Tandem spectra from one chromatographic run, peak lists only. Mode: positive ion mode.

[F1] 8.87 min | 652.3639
BEGIN PEAKS
177.088   686
207.099   999
283.150   128
294.167   138
337.158   208
381.185   216
536.797   34
558.300   35
620.336   50
652.363   787
END PEAKS

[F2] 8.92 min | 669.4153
BEGIN PEAKS
177.088   672
207.098   999
244.121   34
256.764   37
261.799   33
283.150   324
337.158   292
466.045   37
559.124   33
605.362   59
END PEAKS

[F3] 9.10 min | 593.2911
BEGIN PEAKS
177.088   821
207.099   999
253.140   39
261.107   87
283.150   242
337.159   253
455.237   23
499.227   29
517.273   33
553.167   22
END PEAKS

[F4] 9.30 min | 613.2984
BEGIN PEAKS
177.088   52
181.220   36
275.052   171
279.119   31
337.159   350
383.674   38
443.167   999
491.058   31
547.225   31
551.316   202
END PEAKS

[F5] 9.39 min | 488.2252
BEGIN PEAKS
383.155   60
401.166   999
419.177   619
424.182   104
437.187   74
442.192   59
END PEAKS

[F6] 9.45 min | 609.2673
BEGIN PEAKS
177.088   355
191.104   152
207.099   133
211.152   74
224.739   78
275.052   568
441.152   999
520.998   82
553.827   82
609.267   678
END PEAKS

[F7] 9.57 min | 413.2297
BEGIN PEAKS
75.019   36
142.938   121
162.816   35
189.088   50
190.096   194
239.805   35
345.212   36
369.871   37
372.165   350
413.229   999
END PEAKS

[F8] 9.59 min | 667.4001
BEGIN PEAKS
177.088   696
183.940   28
207.098   999
283.150   409
306.994   30
337.158   52
476.444   34
600.651   29
617.165   31
635.373   134
END PEAKS

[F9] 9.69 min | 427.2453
BEGIN PEAKS
259.130   522
324.325   75
385.178   101
386.181   999
427.245   376
END PEAKS

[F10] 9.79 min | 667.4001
BEGIN PEAKS
177.088   669
207.099   999
253.140   45
283.151   330
301.161   25
329.193   21
635.373   22
END PEAKS

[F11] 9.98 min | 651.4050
BEGIN PEAKS
177.088   667
207.099   999
253.140   47
261.106   44
283.150   344
337.159   213
619.379   66
END PEAKS

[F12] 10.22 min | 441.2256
BEGIN PEAKS
87.044   76
90.977   96
91.928   103
109.101   73
142.939   72
204.121   63
315.190   68
327.227   80
412.480   66
441.226   999
END PEAKS

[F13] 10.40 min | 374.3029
BEGIN PEAKS
73.047   38
74.047   21
91.057   133
92.057   37
93.054   18
286.009   24
287.006   25
288.006   38
333.276   143
374.303   999
END PEAKS

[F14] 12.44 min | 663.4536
BEGIN PEAKS
57.070   125
327.078   65
383.141   233
439.204   619
495.266   999
551.329   170
END PEAKS

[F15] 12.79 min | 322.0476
BEGIN PEAKS
77.062   24
125.078   23
214.852   27
217.961   25
233.253   26
252.791   26
252.940   28
278.021   234
308.031   849
322.047   999
END PEAKS

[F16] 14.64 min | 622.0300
BEGIN PEAKS
329.957   59
393.970   71
397.004   59
427.850   58
476.707   59
477.989   210
506.496   54
525.602   63
540.006   112
622.029   999
END PEAKS

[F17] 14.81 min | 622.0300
BEGIN PEAKS
125.991   260
189.813   65
191.959   85
242.223   65
317.981   78
393.971   70
455.987   65
540.006   209
558.017   78
622.029   999
END PEAKS

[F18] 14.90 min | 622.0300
BEGIN PEAKS
125.991   74
155.871   68
208.965   60
289.942   70
311.947   80
393.970   61
414.923   66
415.972   104
540.005   235
622.029   999
END PEAKS

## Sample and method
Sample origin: Methylobacter tundripaludum
Acquired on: Q-Exactive
Preparation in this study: Q-Exactive LC-MS/MS with collision energy 15 or stepped; HPLC fractions of extract re-analysed.
Sample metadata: genotype: wild type
Data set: Methylobacter Natural Product Discovery
MassIVE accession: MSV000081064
